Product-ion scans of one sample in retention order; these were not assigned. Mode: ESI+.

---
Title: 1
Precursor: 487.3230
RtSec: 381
mass: [127.1117, 169.1606, 171.1370, 228.2027, 260.1660, 300.9131, 301.9109, 352.8658, 371.1685, 402.1803, 407.3317, 407.8171, 485.3432, 487.3203]
h: [168, 126, 190, 171, 92, 88, 145, 95, 105, 205, 264, 190, 149, 1000]

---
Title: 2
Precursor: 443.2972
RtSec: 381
mass: [102.0928, 172.1399, 219.0533, 263.0749, 290.7899, 314.8356, 334.1089, 353.1956, 383.4019, 401.1650, 425.1964, 425.3767, 434.8465, 443.2993]
h: [213, 185, 206, 171, 309, 262, 246, 180, 248, 302, 246, 183, 183, 1000]

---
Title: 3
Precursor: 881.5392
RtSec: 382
mass: [171.1350, 219.9174, 306.2001, 315.6593, 475.4093, 499.2077, 594.7687, 726.0361, 737.4277, 737.5223, 741.6920, 877.5899, 879.9337, 881.5454]
h: [32, 32, 36, 39, 28, 26, 37, 33, 34, 29, 30, 53, 39, 1000]

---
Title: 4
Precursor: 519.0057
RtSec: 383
mass: [152.0986, 171.1395, 173.1524, 189.1084, 194.1999, 331.9642, 358.9252, 416.2135, 442.4929, 498.4952, 507.4993, 508.0029, 516.2993, 517.3716]
h: [47, 70, 52, 48, 53, 64, 48, 65, 48, 140, 333, 94, 53, 1000]

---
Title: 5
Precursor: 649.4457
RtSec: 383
mass: [161.1335, 199.1687, 251.1923, 290.8907, 308.2597, 334.9070, 436.3396, 441.4140, 464.7958, 487.2269, 563.0119, 584.9044, 589.7850, 649.4483]
h: [60, 68, 46, 56, 48, 50, 52, 47, 73, 60, 48, 52, 59, 1000]

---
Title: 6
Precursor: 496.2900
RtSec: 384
mass: [83.0886, 103.0354, 111.1159, 128.1149, 133.0864, 171.1384, 265.8423, 465.2009, 485.8220, 486.8336, 493.2846, 494.2776, 494.3127, 496.2939]
h: [125, 110, 94, 92, 181, 913, 127, 90, 121, 93, 198, 125, 108, 1000]

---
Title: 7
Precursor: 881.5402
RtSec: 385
mass: [349.0091, 405.6794, 449.1927, 581.1335, 652.7228, 676.9062, 677.1799, 737.4365, 786.7446, 828.9719, 878.6218, 879.2207, 879.5298, 881.5462]
h: [23, 24, 28, 24, 28, 23, 32, 33, 27, 23, 47, 36, 27, 1000]

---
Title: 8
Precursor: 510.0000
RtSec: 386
mass: [109.1049, 133.0804, 151.1164, 171.1399, 282.1564, 328.1769, 380.8800, 395.4770, 446.2240, 498.4924, 507.3314, 507.4984, 507.9954, 508.3331]
h: [186, 173, 240, 254, 175, 238, 234, 227, 270, 189, 679, 1000, 306, 369]

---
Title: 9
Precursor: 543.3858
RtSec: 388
mass: [87.0410, 142.9355, 277.8491, 343.0547, 399.1889, 432.2164, 432.4792, 436.3412, 498.6788, 516.4941, 532.8367, 541.3422, 541.8468, 543.3867]
h: [79, 82, 92, 87, 79, 81, 99, 88, 85, 79, 90, 395, 153, 1000]

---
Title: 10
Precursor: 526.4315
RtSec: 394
mass: [133.0847, 177.1113, 255.2326, 315.2937, 327.1953, 328.1989, 341.3761, 346.2999, 453.2948, 509.4041, 509.5093, 510.4084, 511.4177, 526.4329]
h: [199, 208, 59, 60, 133, 65, 60, 65, 57, 671, 58, 209, 60, 1000]

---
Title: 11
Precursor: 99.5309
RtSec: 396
mass: [88.0219, 90.5249, 97.0286, 99.5321]
h: [321, 602, 880, 1000]

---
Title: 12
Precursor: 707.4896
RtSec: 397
mass: [183.0521, 255.2171, 283.2383, 283.2592, 557.7783, 592.8375, 600.7749, 613.2418, 619.0251, 663.8044, 665.6279, 687.5064, 704.5553, 707.4916]
h: [15, 24, 16, 15, 15, 22, 16, 15, 18, 19, 20, 15, 15, 1000]

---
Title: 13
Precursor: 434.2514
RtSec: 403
mass: [171.1372, 172.1405, 177.1122, 189.0816, 207.0544, 233.0654, 263.0804, 299.1487, 318.1669, 340.1858, 351.1335, 377.1471, 412.2416, 434.2533]
h: [335, 65, 67, 114, 81, 153, 165, 75, 78, 79, 70, 73, 84, 1000]

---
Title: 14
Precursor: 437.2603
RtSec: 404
mass: [127.1099, 171.1362, 172.1426, 189.0424, 279.8900, 290.0840, 342.1941, 362.6971, 391.2293, 434.2433, 434.7516, 435.2556, 435.7553, 437.2637]
h: [141, 517, 124, 95, 114, 99, 95, 111, 110, 143, 753, 391, 256, 1000]

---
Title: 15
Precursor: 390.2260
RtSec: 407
mass: [171.1367, 189.0453, 237.0687, 246.1093, 251.0803, 252.1278, 263.0785, 289.0920, 307.1083, 318.1669, 327.6741, 333.1246, 346.2009, 390.2275]
h: [280, 35, 30, 32, 31, 34, 59, 36, 78, 34, 30, 39, 32, 1000]

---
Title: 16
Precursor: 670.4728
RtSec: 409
mass: [133.0878, 171.1372, 172.1416, 368.2120, 653.4438, 654.4519, 655.4516, 670.4724]
h: [21, 1000, 82, 27, 97, 53, 21, 492]

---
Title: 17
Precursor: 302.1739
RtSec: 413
mass: [163.0326, 167.0658, 171.1364, 176.0711, 193.0378, 211.0510, 219.0525, 239.1151, 258.1562, 263.0786, 264.0767, 281.0834, 292.9398, 302.1758]
h: [145, 76, 184, 177, 59, 65, 136, 89, 66, 286, 108, 95, 74, 1000]

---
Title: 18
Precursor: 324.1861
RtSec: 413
mass: [167.0633, 171.1360, 189.0493, 198.0811, 219.0505, 233.0707, 235.0386, 245.0736, 261.1324, 264.0829, 267.2330, 281.0990, 307.1118, 324.1854]
h: [220, 601, 86, 113, 198, 96, 72, 92, 83, 88, 69, 78, 211, 1000]

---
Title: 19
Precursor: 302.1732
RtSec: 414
mass: [123.1499, 139.1017, 167.0682, 171.1366, 176.0711, 201.0451, 239.1226, 261.2073, 261.8933, 263.0790, 263.1132, 285.8892, 302.1697]
h: [78, 100, 169, 549, 127, 109, 122, 109, 140, 506, 130, 104, 1000]

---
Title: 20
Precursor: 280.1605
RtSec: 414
mass: [119.0874, 137.1326, 163.0287, 171.1342, 189.0361, 195.0901, 217.1115, 221.8821, 235.0925, 240.9932, 259.1508, 263.0827, 264.1147, 280.1641]
h: [169, 145, 204, 165, 223, 265, 365, 252, 126, 154, 174, 215, 65, 1000]

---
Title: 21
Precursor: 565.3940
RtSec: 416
mass: [133.0833, 171.1345, 195.0630, 251.0813, 254.8825, 311.2798, 345.4005, 354.2204, 354.3288, 361.1531, 388.3124, 412.7649, 481.2600, 562.7191]
h: [106, 1000, 130, 236, 167, 110, 173, 122, 135, 108, 115, 103, 120, 119]

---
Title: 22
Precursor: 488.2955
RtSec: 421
mass: [125.0978, 133.0845, 143.1062, 151.9807, 189.0487, 199.1669, 287.2230, 350.8850, 359.1745, 374.8123, 485.2860, 486.1062, 486.2891, 488.2949]
h: [207, 214, 183, 195, 236, 248, 214, 238, 174, 193, 205, 238, 274, 1000]

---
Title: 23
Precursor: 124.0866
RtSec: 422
mass: [107.0657, 124.0884]
h: [105, 1000]

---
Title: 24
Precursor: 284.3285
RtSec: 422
mass: [128.9918, 228.8836, 239.9059, 250.9330, 260.9138, 267.2543, 284.3300]
h: [16, 50, 71, 101, 83, 64, 1000]

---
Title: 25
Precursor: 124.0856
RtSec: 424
mass: [123.0903, 123.1142, 124.0552, 124.0866]
h: [40, 106, 186, 1000]

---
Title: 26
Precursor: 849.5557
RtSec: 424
mass: [159.0847, 201.1732, 252.9173, 395.9165, 465.2094, 540.2862, 551.6321, 595.3119, 638.4194, 682.6478, 808.0051, 808.9927, 846.7969, 849.5517]
h: [83, 76, 76, 102, 80, 109, 79, 78, 75, 91, 197, 152, 96, 1000]

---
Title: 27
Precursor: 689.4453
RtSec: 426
mass: [191.1311, 304.7042, 311.2882, 327.1986, 336.0649, 370.2278, 376.8310, 428.3699, 432.7942, 546.3373, 613.4207, 686.4944, 687.7305, 689.4484]
h: [29, 25, 50, 27, 37, 35, 35, 48, 29, 26, 22, 42, 22, 1000]

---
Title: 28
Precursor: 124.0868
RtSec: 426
mass: [123.0592, 123.0931, 124.0854]
h: [198, 212, 1000]

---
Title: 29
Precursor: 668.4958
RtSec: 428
mass: [89.0565, 171.1368, 200.1733, 277.0977, 281.2495, 282.2496, 303.1741, 311.2961, 348.2473, 523.7298, 652.4656, 655.1525, 665.4297, 668.4921]
h: [115, 702, 107, 105, 674, 406, 106, 129, 115, 108, 110, 106, 122, 1000]

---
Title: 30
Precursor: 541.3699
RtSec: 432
mass: [95.0145, 133.0869, 233.0722, 327.2000, 353.2652, 438.3455, 441.2190, 448.7778, 473.7978, 498.5152, 507.9987, 519.0065, 539.8350, 541.3718]
h: [33, 63, 34, 219, 33, 30, 27, 26, 28, 29, 35, 63, 68, 1000]

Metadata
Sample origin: Homo sapiens
Mass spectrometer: maXis
Study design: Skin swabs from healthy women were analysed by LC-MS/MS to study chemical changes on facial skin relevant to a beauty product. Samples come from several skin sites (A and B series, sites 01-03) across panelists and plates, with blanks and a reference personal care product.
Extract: ethanol-water 1:1
Method: C18 reverse phase, ESI positive, maXis
Clinical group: healthy
Material: facial skin swab
Data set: Shiseido skin samples
